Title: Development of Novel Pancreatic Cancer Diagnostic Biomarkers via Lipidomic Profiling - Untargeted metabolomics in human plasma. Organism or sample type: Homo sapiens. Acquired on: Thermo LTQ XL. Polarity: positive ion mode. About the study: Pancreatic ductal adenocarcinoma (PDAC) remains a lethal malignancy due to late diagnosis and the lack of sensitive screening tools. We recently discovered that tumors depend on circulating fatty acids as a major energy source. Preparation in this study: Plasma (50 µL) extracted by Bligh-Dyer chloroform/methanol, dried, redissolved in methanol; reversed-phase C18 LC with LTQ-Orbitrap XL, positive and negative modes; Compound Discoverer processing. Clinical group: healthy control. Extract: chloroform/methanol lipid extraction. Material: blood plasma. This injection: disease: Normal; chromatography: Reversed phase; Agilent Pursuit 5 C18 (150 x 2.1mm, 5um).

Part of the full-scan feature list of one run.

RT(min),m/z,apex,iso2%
0.23,121.122,5.1e7,-
0.45,121.122,5.5e7,-
0.49,121.122,4.8e7,-
0.59,302.143,7.6e5,-
0.72,121.122,5.3e7,-
0.88,302.143,7.2e5,-
0.99,121.122,5.9e7,-
0.99,62.068,8.2e5,-
0.99,115.175,5.5e5,-
1.07,138.906,1.2e6,-
1.08,80.947,2.1e6,-
1.08,162.112,1.3e6,-
1.14,203.052,7.6e6,-
1.14,118.086,4.0e6,-
1.14,114.066,1.8e6,-
1.14,116.070,1.6e6,-
1.14,301.140,1.1e7,-
1.14,281.171,2.4e6,-
1.14,216.922,1.4e6,-
1.15,83.046,1.3e7,-
1.15,136.047,1.4e6,-
1.17,140.067,1.3e6,-
1.21,219.026,2.2e6,-
1.22,90.976,5.3e6,-
1.22,158.963,3.8e6,-
1.22,226.950,3.2e6,-
1.22,317.114,2.3e6,-
1.22,242.924,1.5e6,-
1.22,106.950,1.4e6,-
1.27,157.083,2.2e6,-
1.27,414.214,1.3e6,-
1.30,132.101,8.4e6,-
1.30,166.085,2.7e6,-
1.33,245.135,2.5e6,-
1.36,399.243,1.4e6,-
1.37,205.076,1.7e6,-
1.37,145.016,1.2e6,-
1.45,205.085,1.3e6,-
1.47,229.140,5.1e6,-
1.47,224.185,1.7e6,-
